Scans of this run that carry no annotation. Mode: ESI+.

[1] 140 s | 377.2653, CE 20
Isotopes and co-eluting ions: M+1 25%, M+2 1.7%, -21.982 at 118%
147.1167:36; 155.0771:28; 179.1359:73;
187.1341:100; 223.1193:36; 224.9474:45;
323.1208:33; 342.2716:41

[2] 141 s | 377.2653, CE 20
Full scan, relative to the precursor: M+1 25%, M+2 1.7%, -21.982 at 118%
160.1462:32; 197.0718:29; 319.1981:100

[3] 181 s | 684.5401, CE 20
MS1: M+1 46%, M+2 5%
227.1362:13; 229.1549:12; 250.1384:12;
295.2363:18; 337.2653:31; 337.2831:19;
351.2419:15; 491.3759:17; 531.4061:86;
532.3912:15; 532.4217:100; 614.4843:20;
631.4958:15; 632.4663:15

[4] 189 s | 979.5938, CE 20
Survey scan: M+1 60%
521.3506:1; 618.5323:1; 629.4351:1;
676.9871:1; 683.3621:5; 684.3741:1;
699.3094:1; 699.3595:3; 762.5213:2;
817.5043:1; 977.4433:1; 979.5930:100

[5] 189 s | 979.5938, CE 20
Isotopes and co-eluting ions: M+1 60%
347.0763:6; 617.5010:1; 618.5261:1;
683.3588:3; 683.3809:1; 684.3434:1;
684.3770:1; 699.3603:5; 700.3496:1;
700.3856:1; 701.3516:1; 817.5469:1;
977.5959:1; 979.6016:100

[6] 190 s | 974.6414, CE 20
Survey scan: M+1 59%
243.2172:4; 261.2142:4; 335.2493:7;
336.2616:6; 337.2751:20; 338.2693:4;
338.2829:3; 597.4802:15; 615.4958:100;
616.4962:48; 617.5024:5; 723.5165:6;
759.5571:10; 761.0591:3

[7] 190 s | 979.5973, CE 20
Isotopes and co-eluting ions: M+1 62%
475.9774:1; 518.4387:1; 617.4955:1;
683.3680:5; 684.3398:2; 698.3552:1;
699.3488:3; 699.3904:1; 780.5416:1;
818.5156:1; 853.1312:1; 879.7891:1;
977.5994:3; 979.6008:100

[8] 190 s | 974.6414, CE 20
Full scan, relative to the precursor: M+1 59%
261.2205:7; 316.9803:4; 335.2568:12;
337.2726:21; 338.2719:7; 597.4922:8;
598.4769:6; 604.1747:5; 615.4921:100;
616.4930:41; 682.5182:5; 688.5244:4;
741.8131:4; 759.5379:5

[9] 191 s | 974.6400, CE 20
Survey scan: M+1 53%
243.2085:6; 261.2260:5; 335.2614:6;
337.2568:8; 337.2743:26; 517.3858:5;
597.4794:9; 613.4814:5; 614.4828:8;
615.4985:100; 616.5056:38; 617.4964:9;
742.5710:6; 759.5339:8

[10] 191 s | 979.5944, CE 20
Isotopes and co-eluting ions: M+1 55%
179.1838:1; 615.5236:8; 617.5095:1;
683.3425:2; 684.3397:2; 684.3661:2;
685.3848:2; 699.3581:2; 700.3591:3;
838.5085:1; 888.3220:2; 948.6636:2;
977.5742:3; 979.5915:100

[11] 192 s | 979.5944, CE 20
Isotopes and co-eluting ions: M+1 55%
157.8338:2; 314.2866:1; 347.1045:1;
522.2971:1; 617.3579:1; 683.3528:6;
684.3520:1; 699.3878:1; 700.3608:1;
775.2229:1; 818.5472:1; 925.0783:1;
977.5629:2; 979.5947:100

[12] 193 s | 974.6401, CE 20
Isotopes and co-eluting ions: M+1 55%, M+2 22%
163.0649:6; 233.1948:8; 261.2299:10;
335.2604:15; 337.2738:24; 338.2762:8;
597.4876:16; 614.4937:6; 615.4707:20;
615.5010:100; 616.4877:24; 616.5135:40;
617.5123:17; 759.5318:7

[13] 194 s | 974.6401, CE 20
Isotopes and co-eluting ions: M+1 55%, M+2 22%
149.1471:6; 261.2189:16; 335.2614:15;
337.2690:11; 338.2713:6; 351.2759:5;
447.3336:6; 597.4728:11; 614.4832:10;
615.4970:100; 616.5001:36; 617.4848:7;
617.5142:5; 760.5304:5

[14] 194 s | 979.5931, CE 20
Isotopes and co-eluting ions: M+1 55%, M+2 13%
147.1166:1; 175.1547:1; 279.2268:1;
288.2368:1; 528.5410:1; 683.3768:4;
685.9095:4; 697.3420:1; 699.3115:1;
699.3533:3; 971.2615:1; 977.4802:2;
977.5823:11; 979.5947:100

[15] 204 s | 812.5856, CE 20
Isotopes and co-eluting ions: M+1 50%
149.1320:9; 243.2125:9; 261.2233:14;
335.2507:20; 335.2664:13; 337.2717:30;
338.2800:17; 347.2428:10; 597.4859:12;
597.5138:10; 603.8298:7; 615.4971:100;
616.5095:54; 617.4996:11

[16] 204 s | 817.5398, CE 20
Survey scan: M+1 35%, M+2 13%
184.0731:3; 184.0831:2; 428.0467:1;
521.3107:11; 522.3057:1; 522.3277:1;
537.2906:3; 537.3149:2; 538.2938:2;
538.3283:1; 540.3380:1; 618.5097:1;
757.5566:1; 817.5410:100

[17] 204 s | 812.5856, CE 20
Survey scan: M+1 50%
175.1534:7; 261.2258:6; 335.2586:14;
337.2723:40; 338.2734:7; 504.3596:10;
524.4442:9; 597.4705:10; 598.4882:8;
615.4753:22; 615.5013:100; 616.4905:23;
616.5181:20; 759.5472:6

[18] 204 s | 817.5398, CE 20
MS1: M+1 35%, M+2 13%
184.0775:4; 335.2550:1; 337.2705:1;
338.2631:2; 340.3047:2; 521.2740:2;
521.3029:8; 522.3223:5; 537.2925:2;
537.3143:4; 538.0797:1; 538.3079:3;
539.3354:2; 817.5476:100

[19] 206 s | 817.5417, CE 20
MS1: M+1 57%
175.1515:2; 184.0744:6; 184.0838:2;
261.2161:2; 339.2780:2; 521.3066:10;
521.3271:4; 522.3074:4; 537.2905:21;
537.3250:2; 639.4984:2; 752.6226:2;
756.5423:3; 817.5321:100

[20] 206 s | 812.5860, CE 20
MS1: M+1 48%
121.1036:16; 177.0548:24; 184.0718:16;
335.2589:37; 336.2683:30; 337.2711:42;
337.2894:19; 338.2748:17; 615.4794:100;
615.5027:91; 616.4953:67; 616.5225:54;
617.4902:21; 759.5142:24

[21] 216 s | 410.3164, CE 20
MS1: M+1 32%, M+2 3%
109.1010:13; 123.1142:8; 135.0804:11;
149.0197:36; 150.0668:21; 151.0724:100;
177.0903:13; 185.0892:10; 189.0960:12;
190.0906:14; 191.1055:18; 205.1229:13;
217.1161:20; 217.2022:7

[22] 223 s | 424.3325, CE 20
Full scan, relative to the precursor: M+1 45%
109.0954:5; 123.1188:4; 136.0900:5;
137.0982:9; 137.1383:4; 149.0919:6;
163.1479:8; 164.0836:11; 165.0919:100;
166.0947:7; 203.1088:9; 205.1198:7;
232.1088:6; 424.3353:7

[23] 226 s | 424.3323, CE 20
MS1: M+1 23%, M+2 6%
109.1050:8; 121.0658:5; 121.0987:5;
133.1080:5; 136.0927:6; 164.0873:12;
165.0930:100; 166.1000:13; 179.1049:5;
189.0945:5; 191.1025:8; 203.1102:16;
205.1216:31; 206.1240:5

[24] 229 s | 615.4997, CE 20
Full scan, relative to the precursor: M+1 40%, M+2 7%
107.0808:5; 117.0731:3; 121.0712:5;
145.1026:4; 147.9244:4; 151.1570:4;
175.1523:7; 187.1372:6; 343.2829:4;
485.4148:7; 523.4374:3; 523.4631:5;
598.4850:7; 615.4927:100

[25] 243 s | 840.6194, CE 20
184.0733:100; 185.0735:3; 185.0818:4;
782.5655:47; 783.5629:21; 783.5996:7;
784.5463:8; 784.5925:7

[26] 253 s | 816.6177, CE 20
184.0749:100; 185.0714:2; 758.5688:49;
759.5468:5; 759.5873:23; 760.5433:7;
760.5960:3

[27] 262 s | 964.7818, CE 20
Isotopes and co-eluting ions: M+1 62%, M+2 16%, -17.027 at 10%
125.0944:53; 279.2345:27; 337.2786:33;
353.2674:35; 613.4861:36; 615.4938:86;
615.5183:100; 616.5069:41; 633.5023:57;
649.5428:51; 893.7059:35; 911.7476:47;
947.7775:28; 948.7640:45

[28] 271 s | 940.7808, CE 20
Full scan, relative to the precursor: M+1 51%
279.2315:30; 279.2434:14; 313.2729:20;
353.2635:21; 537.4423:17; 573.4846:14;
591.5012:100; 592.5060:60; 609.4984:15;
631.4929:51; 632.5034:38; 887.7423:26;
905.7327:18; 924.7638:15

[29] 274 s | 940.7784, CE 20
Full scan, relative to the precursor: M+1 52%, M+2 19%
201.1612:18; 279.2330:55; 353.2710:24;
438.3210:46; 573.4869:18; 591.4767:100;
591.5025:46; 591.5346:23; 592.4933:41;
596.0239:44; 631.4974:20; 632.5030:33;
769.6173:26; 786.5795:23

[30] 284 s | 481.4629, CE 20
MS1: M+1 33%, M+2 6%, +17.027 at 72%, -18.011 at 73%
109.0999:37; 111.0820:58; 113.0563:52;
121.1000:23; 121.1080:35; 129.1268:24;
163.1440:25; 211.2106:37; 253.2222:81;
446.4586:21; 463.4459:100; 463.4740:33;
464.4594:48; 466.4754:36

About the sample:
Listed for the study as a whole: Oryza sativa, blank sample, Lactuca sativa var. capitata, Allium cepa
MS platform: Waters Xevo G2 Q-Tof
Run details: organism: Hordeum vulgare; cultivar: Rokujo oomugi; tissue: seed
Project: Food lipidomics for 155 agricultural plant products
